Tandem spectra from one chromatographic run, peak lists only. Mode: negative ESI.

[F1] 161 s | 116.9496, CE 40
mz:73.0282 int:7
mz:99.9246 int:100
mz:100.9248 int:10
mz:116.9482 int:9

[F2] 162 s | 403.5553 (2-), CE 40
mz:78.9578 int:64
mz:99.7506 int:11
mz:116.8274 int:10
mz:134.0460 int:17
mz:142.6015 int:9
mz:152.9952 int:11
mz:218.7317 int:100
mz:243.8805 int:14
mz:267.2325 int:61
mz:347.0168 int:10

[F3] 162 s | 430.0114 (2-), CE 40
mz:78.9578 int:100
mz:97.1723 int:12
mz:180.4957 int:12
mz:219.8719 int:27
mz:219.8974 int:66
mz:284.7616 int:12
mz:295.3765 int:12
mz:408.8235 int:12
mz:516.1916 int:15

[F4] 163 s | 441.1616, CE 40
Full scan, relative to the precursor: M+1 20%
mz:77.0468 int:24
mz:99.0890 int:20
mz:191.8760 int:25
mz:221.7986 int:100
mz:337.9257 int:23
mz:363.9359 int:25

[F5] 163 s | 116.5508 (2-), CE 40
mz:73.0283 int:6
mz:99.9246 int:100
mz:219.9656 int:4

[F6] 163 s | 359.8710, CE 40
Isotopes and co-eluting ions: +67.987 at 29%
mz:60.6486 int:15
mz:148.4661 int:14
mz:168.5145 int:13
mz:219.6451 int:100
mz:286.7314 int:14

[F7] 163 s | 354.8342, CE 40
mz:68.0599 int:54
mz:86.9501 int:52
mz:102.9480 int:64
mz:129.1491 int:55
mz:142.0946 int:53
mz:192.0050 int:59
mz:199.1634 int:58
mz:221.9114 int:71
mz:222.8650 int:83
mz:224.8116 int:100
mz:266.8534 int:91

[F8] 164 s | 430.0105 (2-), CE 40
mz:78.9577 int:100
mz:102.3674 int:12
mz:115.0221 int:11
mz:221.5956 int:51
mz:262.4905 int:14
mz:301.9255 int:13
mz:345.4941 int:15
mz:584.9540 int:15

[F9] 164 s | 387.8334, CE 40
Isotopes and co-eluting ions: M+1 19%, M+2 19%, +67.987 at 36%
mz:57.1070 int:21
mz:129.7308 int:20
mz:196.4358 int:21
mz:220.6382 int:100
mz:241.5637 int:23

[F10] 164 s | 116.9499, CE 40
mz:99.9245 int:100
mz:100.9246 int:10
mz:116.9484 int:8

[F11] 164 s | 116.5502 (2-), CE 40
mz:73.0283 int:8
mz:99.9245 int:100

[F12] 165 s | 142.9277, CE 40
mz:54.6596 int:23
mz:60.4203 int:23
mz:62.2393 int:22
mz:75.0076 int:100
mz:83.6464 int:21
mz:100.2300 int:20
mz:113.9253 int:32
mz:120.3039 int:20

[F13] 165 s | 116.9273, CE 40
mz:73.0283 int:1
mz:99.9246 int:17
mz:100.9247 int:2
mz:116.9277 int:100

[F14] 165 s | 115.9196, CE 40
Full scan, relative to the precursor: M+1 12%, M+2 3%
mz:99.9247 int:94
mz:115.9197 int:100

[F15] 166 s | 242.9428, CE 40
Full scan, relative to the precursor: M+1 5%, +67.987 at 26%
mz:71.0469 int:6
mz:71.0938 int:5
mz:116.9273 int:9
mz:118.9651 int:26
mz:122.8934 int:9
mz:146.9599 int:78
mz:153.1835 int:6
mz:174.9552 int:100

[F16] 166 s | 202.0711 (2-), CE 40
mz:59.0125 int:11
mz:67.4426 int:11
mz:85.9286 int:23
mz:98.9279 int:17
mz:99.9246 int:49
mz:100.0390 int:21
mz:116.9276 int:24
mz:125.8719 int:71
mz:157.8619 int:44
mz:159.8594 int:12
mz:164.8350 int:100
mz:166.8327 int:20
mz:183.9121 int:60
mz:184.8750 int:25
mz:220.4579 int:49
mz:222.3376 int:11
mz:265.0491 int:12
mz:278.3075 int:13

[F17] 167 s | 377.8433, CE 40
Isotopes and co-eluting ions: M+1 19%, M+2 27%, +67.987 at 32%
mz:80.0442 int:17
mz:88.0991 int:17
mz:99.9241 int:24
mz:103.9188 int:31
mz:172.8615 int:23
mz:175.0965 int:17
mz:197.8752 int:19
mz:213.0940 int:18
mz:220.1152 int:100
mz:229.0713 int:17

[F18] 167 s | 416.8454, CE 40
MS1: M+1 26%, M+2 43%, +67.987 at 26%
mz:50.4627 int:28
mz:52.3482 int:27
mz:61.6505 int:23
mz:67.1612 int:26
mz:68.6063 int:27
mz:94.2245 int:26
mz:99.9248 int:44
mz:146.9379 int:24
mz:152.3063 int:22
mz:221.2725 int:100

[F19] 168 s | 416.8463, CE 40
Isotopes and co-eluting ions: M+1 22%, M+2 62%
mz:70.5824 int:37
mz:99.9247 int:100
mz:119.6001 int:49
mz:182.3111 int:40
mz:209.2797 int:45
mz:223.6959 int:91
mz:223.7188 int:57
mz:254.9644 int:44
mz:281.2114 int:49

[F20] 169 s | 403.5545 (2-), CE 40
mz:78.9576 int:63
mz:92.3388 int:15
mz:108.8074 int:15
mz:134.0451 int:15
mz:144.9321 int:16
mz:152.9947 int:32
mz:221.5590 int:49
mz:221.5850 int:25
mz:267.2314 int:100
mz:285.2605 int:16
mz:291.0379 int:15
mz:315.2718 int:16

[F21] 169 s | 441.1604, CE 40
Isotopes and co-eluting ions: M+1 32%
mz:71.9516 int:52
mz:83.0694 int:66
mz:140.1505 int:59
mz:224.8125 int:100
mz:311.2122 int:65
mz:312.8788 int:78

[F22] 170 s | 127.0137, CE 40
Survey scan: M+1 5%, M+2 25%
mz:71.0125 int:5
mz:83.0487 int:4
mz:85.0283 int:5
mz:86.0235 int:11
mz:99.0076 int:4
mz:100.0390 int:9
mz:127.0135 int:100

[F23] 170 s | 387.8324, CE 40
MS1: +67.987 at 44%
mz:99.9244 int:15
mz:156.8430 int:17
mz:174.2121 int:17
mz:220.0289 int:100
mz:220.0545 int:27
mz:317.9446 int:16

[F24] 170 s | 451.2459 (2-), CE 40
mz:63.0946 int:15
mz:70.7239 int:14
mz:105.5361 int:18
mz:183.2708 int:17
mz:202.2897 int:19
mz:219.6930 int:100
mz:246.7379 int:17
mz:283.2297 int:28
mz:410.2366 int:16
mz:451.2514 int:23
mz:738.0732 int:19

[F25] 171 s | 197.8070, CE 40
mz:87.9240 int:7
mz:103.9189 int:52
mz:108.9135 int:4
mz:108.9342 int:5
mz:122.8928 int:25
mz:123.9008 int:13
mz:141.9115 int:11
mz:142.9455 int:5
mz:160.8410 int:40
mz:162.8380 int:100
mz:169.9065 int:8
mz:197.8072 int:85

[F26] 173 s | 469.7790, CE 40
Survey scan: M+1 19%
mz:54.5027 int:45
mz:56.5837 int:41
mz:64.3345 int:42
mz:70.6908 int:55
mz:81.0767 int:47
mz:97.9999 int:42
mz:99.7072 int:45
mz:116.1643 int:42
mz:134.5405 int:49
mz:218.3535 int:43
mz:218.4026 int:100
mz:224.8078 int:88

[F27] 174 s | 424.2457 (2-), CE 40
mz:80.1458 int:10
mz:83.9587 int:11
mz:106.7401 int:11
mz:110.1083 int:14
mz:118.6265 int:13
mz:206.8497 int:17
mz:219.3779 int:100
mz:224.8604 int:27
mz:227.2006 int:74
mz:268.8515 int:29
mz:312.8432 int:20
mz:356.8302 int:36
mz:424.2476 int:26

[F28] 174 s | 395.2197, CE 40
mz:115.9347 int:30
mz:130.0401 int:32
mz:146.9375 int:42
mz:190.9275 int:80
mz:219.0539 int:64
mz:224.8075 int:76
mz:227.2001 int:100
mz:283.2618 int:33
mz:319.8414 int:37

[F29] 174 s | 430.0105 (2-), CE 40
mz:78.9577 int:100
mz:107.2973 int:12
mz:118.3659 int:11
mz:161.8383 int:14
mz:221.6078 int:35
mz:221.6331 int:18
mz:221.9321 int:14
mz:300.4207 int:16
mz:353.1392 int:15
mz:698.1546 int:15

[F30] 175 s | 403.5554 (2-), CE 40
mz:71.0356 int:17
mz:78.9578 int:82
mz:99.9238 int:17
mz:123.8900 int:15
mz:134.0463 int:40
mz:164.7919 int:14
mz:166.2062 int:14
mz:200.8065 int:16
mz:218.9596 int:16
mz:219.0066 int:15
mz:223.7297 int:22
mz:223.7519 int:37
mz:267.2332 int:100
mz:325.7859 int:16

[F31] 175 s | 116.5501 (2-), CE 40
mz:99.9245 int:100
mz:218.6792 int:5

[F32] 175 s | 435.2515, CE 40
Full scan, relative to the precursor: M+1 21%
mz:78.9583 int:19
mz:94.0137 int:14
mz:183.8138 int:13
mz:221.1616 int:40
mz:221.1866 int:21
mz:267.2033 int:20
mz:267.2323 int:100
mz:354.3471 int:16
mz:387.9683 int:13
mz:435.2542 int:31

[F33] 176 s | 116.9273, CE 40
mz:99.9245 int:17
mz:100.9247 int:2
mz:116.9276 int:100

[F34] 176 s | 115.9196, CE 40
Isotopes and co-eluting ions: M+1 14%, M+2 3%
mz:99.9246 int:89
mz:115.9197 int:100

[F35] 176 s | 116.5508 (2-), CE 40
mz:99.9245 int:100

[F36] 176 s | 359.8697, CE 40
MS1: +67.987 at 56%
mz:220.2514 int:100
mz:243.1158 int:17
mz:263.8705 int:14
mz:291.8820 int:21

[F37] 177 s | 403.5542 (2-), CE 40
mz:75.1883 int:15
mz:78.9577 int:78
mz:88.7919 int:15
mz:129.9304 int:17
mz:134.0453 int:25
mz:136.7503 int:17
mz:152.9951 int:21
mz:208.2754 int:18
mz:221.5718 int:84
mz:261.8910 int:21
mz:264.8152 int:19
mz:267.2332 int:100
mz:273.3670 int:17
mz:289.8842 int:20
mz:312.8661 int:19
mz:480.2795 int:17
mz:676.7731 int:19

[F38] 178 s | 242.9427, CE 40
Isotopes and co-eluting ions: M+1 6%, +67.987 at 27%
mz:82.9822 int:6
mz:118.9650 int:12
mz:139.9823 int:5
mz:146.9599 int:61
mz:151.0134 int:5
mz:170.9644 int:4
mz:174.9549 int:100
mz:220.2730 int:24
mz:232.7853 int:5

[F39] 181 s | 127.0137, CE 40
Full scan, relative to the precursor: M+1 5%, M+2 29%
mz:55.0656 int:3
mz:85.0282 int:5
mz:86.0234 int:13
mz:99.0073 int:7
mz:100.0393 int:12
mz:109.0278 int:4
mz:127.0134 int:100

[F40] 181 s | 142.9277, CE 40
mz:75.0075 int:100
mz:111.0080 int:22
mz:113.9249 int:34

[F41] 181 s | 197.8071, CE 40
mz:87.9242 int:4
mz:103.9189 int:47
mz:114.9500 int:4
mz:122.8928 int:27
mz:123.9009 int:11
mz:141.9114 int:13
mz:160.8411 int:39
mz:162.8380 int:100
mz:169.9061 int:9
mz:197.8072 int:76

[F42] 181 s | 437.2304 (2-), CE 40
mz:86.8511 int:9
mz:91.8493 int:10
mz:120.7634 int:10
mz:151.8016 int:9
mz:218.4625 int:100
mz:269.2115 int:26
mz:279.0888 int:11
mz:368.7470 int:15

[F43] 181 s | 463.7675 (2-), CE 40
mz:78.9580 int:15
mz:93.7534 int:12
mz:101.5495 int:11
mz:132.0194 int:11
mz:179.0307 int:13
mz:194.6919 int:12
mz:218.4440 int:16
mz:218.4578 int:21
mz:218.5075 int:12
mz:224.8094 int:24
mz:267.2323 int:100
mz:309.6536 int:14
mz:699.8041 int:15
mz:786.9242 int:16

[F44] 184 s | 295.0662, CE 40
mz:123.8602 int:14
mz:158.9778 int:24
mz:161.8076 int:12
mz:218.9724 int:100
mz:218.9984 int:30
mz:250.7896 int:21
mz:250.8405 int:24
mz:282.8304 int:57

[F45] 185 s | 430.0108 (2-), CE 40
mz:62.0672 int:15
mz:78.9577 int:100
mz:83.6567 int:14
mz:98.7715 int:16
mz:183.7955 int:15
mz:221.5634 int:55

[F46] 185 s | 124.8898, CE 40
mz:55.0291 int:31
mz:70.8834 int:23
mz:97.0280 int:41
mz:124.8909 int:100

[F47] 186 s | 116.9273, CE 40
mz:99.9245 int:17
mz:100.9248 int:2
mz:116.9276 int:100

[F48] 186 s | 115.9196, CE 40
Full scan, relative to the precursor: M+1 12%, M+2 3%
mz:99.9246 int:92
mz:115.9197 int:100

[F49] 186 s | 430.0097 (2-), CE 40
mz:65.1808 int:19
mz:67.2799 int:14
mz:69.2811 int:15
mz:75.5576 int:15
mz:75.7960 int:16
mz:78.9576 int:100
mz:103.0883 int:16
mz:117.3468 int:16
mz:174.2194 int:15
mz:198.8402 int:18
mz:221.2042 int:65
mz:237.4766 int:16
mz:263.9404 int:17
mz:535.7781 int:19
mz:701.3050 int:21

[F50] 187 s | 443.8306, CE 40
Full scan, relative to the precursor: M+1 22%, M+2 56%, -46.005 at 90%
mz:54.5783 int:47
mz:55.6046 int:42
mz:57.2864 int:52
mz:59.6938 int:45
mz:86.1299 int:44
mz:92.4025 int:47
mz:138.5297 int:52
mz:218.6138 int:77
mz:224.8177 int:100
mz:228.0481 int:54
mz:234.3595 int:59
mz:264.4926 int:47
mz:307.8564 int:77

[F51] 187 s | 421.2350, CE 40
mz:55.0143 int:14
mz:102.9476 int:100
mz:116.0492 int:15
mz:118.9424 int:18
mz:130.8876 int:18
mz:146.9374 int:72
mz:174.8778 int:40
mz:190.9275 int:34
mz:218.8671 int:24
mz:253.2185 int:14
mz:262.8587 int:34
mz:266.8333 int:15
mz:280.8696 int:40
mz:307.1572 int:13
mz:345.7361 int:13
mz:352.8537 int:91
mz:378.2040 int:14

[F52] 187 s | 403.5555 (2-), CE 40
mz:61.3931 int:13
mz:78.9578 int:70
mz:134.0459 int:25
mz:222.0199 int:55
mz:227.2479 int:13
mz:261.8927 int:16
mz:267.2324 int:100
mz:281.3583 int:18
mz:430.5214 int:14
mz:440.6928 int:14
mz:446.6448 int:14
mz:510.6949 int:16
mz:574.1193 int:14
mz:633.7330 int:15

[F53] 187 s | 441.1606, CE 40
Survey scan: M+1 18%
mz:130.0343 int:59
mz:168.8653 int:56
mz:223.7591 int:100
mz:287.3519 int:64

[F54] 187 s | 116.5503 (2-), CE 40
mz:99.9245 int:100

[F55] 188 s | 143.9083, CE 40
mz:80.9940 int:4
mz:100.9323 int:14
mz:115.9193 int:100

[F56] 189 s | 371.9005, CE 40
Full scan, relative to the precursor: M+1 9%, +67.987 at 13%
mz:54.7403 int:17
mz:87.6701 int:16
mz:103.9190 int:20
mz:109.2370 int:15
mz:110.2446 int:15
mz:220.2845 int:100
mz:235.9249 int:36
mz:238.1353 int:15

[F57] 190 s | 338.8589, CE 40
mz:50.9546 int:59
mz:81.1049 int:53
mz:93.1277 int:53
mz:102.9474 int:100
mz:146.9373 int:62
mz:151.0050 int:52

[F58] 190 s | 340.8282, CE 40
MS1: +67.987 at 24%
mz:72.4732 int:55
mz:79.8653 int:55
mz:109.3670 int:58
mz:114.7832 int:62
mz:153.0987 int:61
mz:203.8116 int:65
mz:216.7104 int:58
mz:219.6836 int:75
mz:224.8135 int:100
mz:263.6119 int:60

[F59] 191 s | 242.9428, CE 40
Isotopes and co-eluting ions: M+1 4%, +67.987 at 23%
mz:118.9651 int:13
mz:122.8926 int:7
mz:146.9602 int:73
mz:174.9551 int:100

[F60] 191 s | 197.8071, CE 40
mz:87.9238 int:6
mz:103.9189 int:47
mz:114.9500 int:5
mz:122.8929 int:24
mz:123.9007 int:9
mz:141.9118 int:11
mz:142.9450 int:4
mz:160.8409 int:36
mz:162.8380 int:100
mz:169.9065 int:7
mz:197.8072 int:74

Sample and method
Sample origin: Edwardsiella tarda
MS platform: Agilent 6470A
Time: 5 h
Strain: ATCC 15947
Medium: M9 minimal medium
Material: Bacterial cells
Treatment: control (no arginine)
Sample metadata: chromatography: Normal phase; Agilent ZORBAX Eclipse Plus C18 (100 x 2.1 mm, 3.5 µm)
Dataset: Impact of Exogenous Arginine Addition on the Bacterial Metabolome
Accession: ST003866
